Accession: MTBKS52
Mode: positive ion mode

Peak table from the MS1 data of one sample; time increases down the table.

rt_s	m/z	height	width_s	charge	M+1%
664	115.967	2.4e1	13	-	-
664	169.975	1.0e1	6	-	-
665	128.951	3.0e1	6	-	-
665	113.016	1.8e1	14	-	-
665	470.236	1.0e1	2	-	-
666	130.010	1.3e1	7	-	-
666	267.169	1.1e1	5	-	-
667	558.176	2.5e1	5	-	-
667	277.218	3.1e1	3	-	-
667	561.172	1.8e1	5	-	-
668	184.991	2.7e1	12	-	-
668	506.270	2.4e1	3	-	-
668	335.252	2.0e1	7	-	-
668	112.519	1.8e1	9	-	-
668	701.381	9.1e0	5	-	-
668	115.969	2.4e1	7	-	-
668	145.934	1.0e1	7	-	-
669	128.956	3.1e1	17	-	-
669	169.981	1.3e1	4	-	-
669	101.072	1.1e1	6	-	-
670	559.179	2.4e1	6	-	-
670	165.983	1.0e1	5	-	-
670	112.965	1.3e1	5	-	-
670	112.517	1.3e1	5	-	-
671	281.093	1.2e1	2	-	-
672	506.259	3.8e1	6	-	-
672	469.237	3.4e1	9	-	-
672	561.186	2.7e1	6	-	-
672	1009.525	1.8e1	4	1	50
672	558.175	2.9e1	4	-	-
672	563.172	1.6e1	4	-	-
672	1024.598	1.2e1	3	-	-
673	281.096	1.5e1	3	-	-
674	335.260	1.7e1	4	-	-
674	186.963	3.8e1	15	-	-
675	143.966	2.2e1	7	-	-
675	141.984	1.9e1	4	-	-
675	182.978	1.8e1	3	-	-
675	287.636	1.4e1	5	-	-
675	620.286	9.1e0	5	-	-
675	130.971	3.0e1	20	-	-
675	1014.795	1.8e1	6	-	-
675	1019.039	1.3e1	3	-	-
675	1015.315	9.1e0	4	-	-
676	1352.403	1.9e1	5	-	-
676	1018.801	1.5e1	4	-	-
676	1014.541	1.4e1	3	-	-
676	101.074	9.6e0	4	-	-
676	635.201	2.7e1	5	-	-
676	1352.734	1.6e1	6	-	-
677	143.960	2.1e1	11	-	-
677	288.634	1.9e1	6	-	-
677	117.964	1.1e1	6	-	-
677	633.210	3.2e1	5	-	-
677	1015.037	1.7e1	3	-	-
677	1015.294	1.0e1	3	-	-
677	289.633	8.2e0	8	-	-
678	580.296	3.1e1	6	-	-
678	619.257	1.6e1	6	-	-
678	571.263	1.0e1	4	-	-
679	240.108	2.1e1	6	-	-
679	412.213	1.8e1	2	-	-
679	102.014	9.1e0	4	-	-
680	561.277	2.9e1	9	-	-
680	145.959	1.2e1	5	-	-
680	634.217	1.7e1	6	-	-
681	115.968	2.4e1	15	-	-
681	533.355	1.1e1	4	-	-
681	638.205	9.1e0	4	-	-
681	546.355	1.0e1	4	-	-
682	580.283	4.5e1	6	-	-
682	597.330	9.1e0	5	-	-
682	633.205	3.5e1	5	-	-
682	261.224	3.4e1	5	-	-
682	635.204	3.4e1	7	-	-
682	112.964	9.4e0	4	-	-
683	143.966	2.5e1	6	-	-
683	632.205	2.3e1	6	-	-
683	601.255	1.4e1	5	-	-
683	568.237	2.3e1	8	-	-
683	637.207	2.0e1	5	-	-
683	617.263	9.1e0	5	-	-
684	354.272	3.9e1	10	-	-
684	186.964	3.8e1	5	-	-
684	113.018	1.5e1	9	-	-
684	309.213	9.2e0	6	-	-
684	117.961	9.1e0	3	-	-
684	532.350	4.1e1	8	-	-
684	172.000	1.2e1	4	-	-
684	286.126	1.0e1	8	-	-
685	184.995	2.1e1	3	-	-
685	571.223	1.1e1	3	-	-
685	333.247	4.1e1	5	-	-
686	128.952	2.1e1	4	-	-
686	275.202	1.4e1	4	-	-
686	461.290	9.1e0	4	-	-
687	115.972	2.1e1	4	-	-
687	159.970	1.1e1	6	-	-
688	139.993	3.6e1	14	-	-
689	158.006	2.2e1	15	-	-
689	527.238	2.1e1	5	-	-
689	529.249	1.7e1	11	-	-
689	140.954	9.6e0	5	-	-
691	336.268	4.0e1	8	-	-
691	115.969	2.3e1	4	-	-
691	241.888	1.6e1	7	-	-
692	560.184	1.6e1	6	-	-
692	488.257	2.6e1	3	-	-
692	558.180	1.9e1	4	-	-
692	154.998	1.8e1	6	-	-
692	259.209	1.5e1	5	-	-
693	489.267	3.1e1	9	-	-
693	561.182	1.7e1	5	-	-
693	471.253	1.5e1	5	-	-
693	508.276	1.1e1	5	-	-
693	507.282	5.1e1	5	-	-
693	354.279	2.9e1	3	-	-
694	309.212	1.0e1	5	-	-
694	288.633	9.1e0	9	-	-
694	452.250	2.5e1	6	-	-
694	546.367	1.9e1	6	-	-
694	243.220	1.2e1	6	-	-
694	182.965	1.1e1	4	-	-
694	100.014	1.1e1	11	-	-
695	287.632	1.4e1	3	-	-
696	261.228	4.6e1	4	-	-
696	141.964	3.9e1	9	-	-
696	184.989	3.3e1	9	-	-
696	145.951	1.1e1	4	-	-
696	338.280	1.0e1	4	-	-
696	113.016	2.0e1	18	-	-
696	497.316	1.9e1	9	-	-
696	560.382	1.9e1	4	-	-
696	154.993	1.6e1	3	-	-
697	101.074	1.0e1	5	-	-
698	579.289	4.1e1	6	-	-
698	143.961	2.8e1	5	-	-
698	110.520	9.1e0	5	-	-
698	532.354	4.7e1	9	-	-
698	568.240	2.2e1	9	-	-
698	262.233	1.4e1	6	-	-
698	111.984	1.3e1	10	-	-
699	130.012	1.0e1	6	-	-
699	261.225	5.1e1	6	-	-
699	538.305	2.8e1	7	-	-
699	128.954	2.4e1	37	-	-
699	223.991	1.3e1	6	-	-
700	286.127	1.0e1	6	-	-
700	144.989	9.1e0	7	-	-
700	520.333	2.1e1	4	-	-
700	115.968	2.1e1	7	-	-
700	165.991	1.1e1	5	-	-
701	158.007	2.0e1	4	-	-
701	241.892	1.8e1	6	-	-
701	580.283	1.0e1	8	-	-
702	101.509	9.1e0	6	-	-
702	165.987	1.6e1	8	-	-
703	141.962	3.6e1	5	-	-
703	186.965	3.4e1	7	-	-
703	130.015	8.6e0	8	-	-
704	184.994	2.5e1	6	-	-
704	650.227	9.1e0	3	-	-
705	142.991	1.4e1	7	-	-
706	597.310	3.6e1	11	-	-
706	159.970	1.1e1	7	-	-
706	112.963	1.0e1	5	-	-
706	280.247	1.3e1	4	-	-
707	115.966	2.4e1	8	-	-
707	130.971	1.8e1	9	-	-
707	1102.814	1.9e1	6	-	-
707	1114.552	1.5e1	2	-	-
707	1115.068	1.4e1	5	-	-
707	154.966	1.2e1	5	-	-
707	1117.305	1.1e1	4	-	-
708	1102.552	1.9e1	4	-	-
708	1114.814	1.0e1	5	-	-
708	279.236	4.4e1	10	-	-
708	112.520	2.4e1	10	-	-
709	1103.557	3.1e1	4	2	79
709	1103.312	2.0e1	5	-	-
709	1114.794	1.2e1	6	2	99
709	1470.414	9.1e0	4	-	-
709	522.283	3.0e1	6	-	-
710	130.012	1.0e1	5	-	-
710	145.961	1.4e1	7	-	-
712	141.991	2.3e1	9	-	-
713	154.990	1.7e1	4	-	-
713	497.345	9.1e0	5	-	-
714	496.348	3.7e1	8	-	-
714	223.992	1.1e1	5	-	-
714	141.964	4.6e1	8	-	-
714	100.014	1.6e1	13	-	-
714	158.005	1.6e1	3	-	-
715	241.888	1.5e1	7	-	-
715	144.985	1.0e1	5	-	-
716	660.483	1.5e1	4	-	-
716	112.518	2.0e1	9	-	-
716	111.986	1.4e1	8	-	-
717	433.240	2.5e1	10	-	-
718	130.012	1.3e1	4	-	-
719	100.512	3.2e1	4	-	-
719	143.965	2.9e1	37	-	-
719	258.896	9.1e0	7	-	-
719	617.456	1.2e1	3	-	-
720	471.241	1.1e1	5	-	-
720	542.433	1.3e1	7	-	-
720	145.957	1.3e1	7	-	-
720	144.985	1.0e1	4	-	-
721	110.020	4.2e1	151	-	-
721	556.445	1.1e1	3	-	-
721	186.964	3.4e1	5	-	-
721	572.442	2.9e1	9	-	-
721	512.407	1.5e1	5	-	-
721	169.982	1.0e1	4	-	-
721	459.331	8.4e0	4	-	-
722	511.382	1.2e1	6	-	-
722	528.419	4.8e1	9	-	-
722	454.379	3.0e1	7	-	-
722	490.340	1.2e1	2	-	-
723	468.384	2.4e1	3	-	-
723	112.519	2.3e1	7	1	13
723	467.371	1.9e1	5	-	-
723	243.889	1.3e1	9	-	-
723	137.967	9.7e0	3	-	-
724	115.969	2.8e1	32	-	-
724	402.295	2.4e1	3	-	-
724	313.240	4.2e1	5	-	-
724	415.299	2.0e1	4	-	-
725	366.325	5.0e1	8	-	-
725	423.336	4.0e1	6	-	-
725	113.019	2.2e1	10	-	-
725	485.384	2.0e1	4	-	-
725	441.371	2.4e1	7	-	-
725	352.308	2.1e1	7	-	-
725	140.996	2.0e1	8	-	-
725	367.338	1.3e1	6	-	-
725	411.368	1.3e1	4	-	-
725	100.013	1.2e1	9	-	-
726	445.321	4.8e1	7	1	30
726	410.353	4.7e1	9	-	-
726	241.890	1.9e1	13	-	-
726	397.334	1.3e1	8	-	-
726	117.965	1.2e1	3	-	-
726	112.967	1.1e1	4	-	-
726	381.346	2.3e1	4	-	-
726	371.272	1.7e1	4	-	-
727	459.329	1.3e1	3	-	-
727	141.965	5.1e1	15	-	-
727	425.373	1.5e1	3	-	-
728	579.280	1.2e1	6	-	-
728	145.955	1.1e1	5	-	-
729	415.304	2.3e1	7	-	-
729	113.016	2.1e1	5	-	-
729	165.990	1.3e1	9	-	-
730	141.992	1.7e1	5	-	-
730	401.285	1.2e1	4	-	-
731	158.965	5.1e1	17	-	-
731	410.343	1.7e1	2	-	-
731	117.964	1.2e1	6	-	-
732	137.966	1.5e1	5	-	-
732	433.232	1.1e1	4	-	-
732	277.190	2.7e1	7	-	-
733	182.971	3.1e1	5	-	-
733	141.003	2.0e1	8	-	-
733	371.279	1.9e1	5	-	-
733	579.292	1.9e1	4	-	-
733	480.316	1.7e1	4	-	-
734	393.327	9.1e0	4	-	-
735	223.993	1.5e1	15	-	-
737	113.019	2.2e1	6	-	-
739	184.989	3.4e1	4	-	-
739	113.966	3.2e1	5	-	-
740	140.998	1.9e1	6	-	-
740	145.958	1.3e1	6	-	-
740	159.968	9.2e0	5	-	-
740	143.964	3.3e1	15	-	-
740	111.984	1.0e1	7	-	-
741	113.016	2.7e1	13	-	-
741	101.076	1.1e1	6	-	-
742	140.955	1.2e1	3	-	-
742	184.992	4.1e1	9	-	-
742	137.968	1.5e1	5	-	-
742	371.280	1.0e1	5	-	-
743	113.969	3.5e1	15	-	-
743	101.010	1.0e1	11	-	-
744	128.956	1.5e1	4	-	-
744	130.011	1.1e1	9	-	-
744	143.967	4.1e1	9	-	-
744	141.986	3.5e1	5	-	-
744	115.965	2.9e1	17	-	-
744	223.993	2.3e1	5	-	-
744	243.892	1.6e1	6	-	-
745	115.969	2.8e1	11	-	-
745	100.014	1.6e1	32	-	-
745	101.510	9.1e0	4	-	-
745	140.997	2.5e1	5	-	-
745	241.892	1.8e1	4	-	-
745	371.290	1.2e1	7	-	-
747	158.005	1.6e1	14	-	-
747	512.429	1.1e1	6	-	-
747	335.269	3.5e1	10	-	-
747	182.969	3.0e1	6	-	-
748	556.445	1.6e1	4	-	-
748	141.961	3.3e1	4	-	-
748	165.991	1.6e1	2	-	-
749	101.073	1.2e1	17	-	-
749	158.967	4.9e1	22	-	-
749	101.012	8.6e0	5	-	-
751	154.971	1.2e1	5	-	-
752	182.965	2.7e1	4	-	-
753	128.952	1.9e1	9	-	-
753	130.971	1.5e1	16	-	-
753	117.962	1.4e1	10	-	-
753	182.975	2.1e1	4	-	-
754	335.276	1.4e1	7	-	-
755	138.974	1.4e1	3	-	-
755	279.165	1.1e1	4	-	-
755	301.151	8.3e0	6	-	-
756	144.988	1.2e1	5	-	-
756	140.999	2.5e1	8	-	-
757	149.028	2.7e1	7	-	-
757	154.968	1.0e1	7	-	-
757	473.348	1.5e1	5	-	-
757	556.436	9.1e0	6	-	-
758	113.966	3.3e1	10	-	-
758	125.968	1.0e1	4	-	-
758	169.981	8.3e0	6	-	-
759	141.965	4.3e1	8	-	-
759	115.967	3.2e1	6	-	-
759	117.969	1.1e1	4	-	-
759	138.978	9.1e0	3	-	-
759	512.412	2.0e1	7	-	-
759	114.972	8.4e0	4	-	-
760	128.956	2.2e1	8	-	-
760	140.956	1.0e1	8	-	-
762	113.969	3.3e1	7	-	-
762	145.962	1.4e1	6	-	-
762	139.027	9.4e0	4	-	-
763	473.340	1.7e1	6	-	-
763	115.968	3.0e1	17	-	-
764	429.323	2.7e1	9	-	-
764	512.421	1.4e1	2	-	-
764	128.951	1.9e1	8	-	-
764	142.997	1.3e1	7	-	-
767	588.374	1.6e1	5	-	-
767	139.989	5.0e1	5	-	-
767	113.965	2.7e1	5	-	-
767	313.908	1.0e1	4	-	-
768	158.004	2.1e1	7	-	-
768	125.970	1.0e1	12	-	-
769	429.317	2.7e1	3	-	-
769	243.891	2.2e1	19	-	-
769	130.972	1.2e1	11	-	-
770	407.342	1.5e1	4	-	-
770	424.363	1.1e1	4	-	-
771	101.013	1.2e1	7	-	-
771	143.963	3.9e1	8	-	-
771	113.018	3.1e1	38	-	-
771	363.311	2.0e1	4	-	-
771	158.007	1.5e1	16	-	-
772	140.997	2.5e1	13	-	-
772	101.071	1.8e1	15	-	-
772	137.972	1.5e1	5	-	-
772	241.888	1.9e1	4	-	-
772	128.957	1.8e1	8	-	-
773	158.964	3.6e1	19	-	-
773	113.967	3.4e1	24	-	-
773	509.283	2.0e1	6	-	-
773	385.299	1.9e1	4	-	-
773	394.352	1.0e1	5	-	-
773	491.276	1.0e1	5	-	-
774	101.507	1.1e1	4	-	-
775	145.959	2.3e1	15	-	-
775	184.987	3.8e1	7	-	-
775	245.885	1.0e1	8	-	-
776	335.272	1.3e1	5	-	-
776	138.981	1.2e1	3	-	-
777	363.316	2.3e1	4	-	-
777	491.281	1.5e1	5	-	-
777	338.281	2.9e1	10	-	-
778	117.964	1.7e1	6	-	-
778	101.008	1.1e1	8	-	-
779	110.019	3.3e1	19	-	-
779	223.997	1.5e1	4	-	-
779	154.995	1.3e1	4	-	-
779	158.968	3.7e1	8	-	-
779	137.970	1.3e1	4	-	-
779	394.349	1.0e1	5	-	-
780	565.209	1.2e1	4	-	-
780	509.292	3.1e1	6	-	-
780	545.393	1.6e1	4	-	-
780	531.277	1.3e1	6	-	-
781	241.888	2.2e1	9	-	-
781	491.273	2.1e1	4	-	-
781	531.264	1.3e1	3	-	-
781	182.969	3.6e1	8	-	-
781	141.961	2.8e1	9	-	-
781	874.527	1.9e1	4	-	-
782	115.969	2.8e1	8	-	-
782	465.227	2.2e1	5	-	-
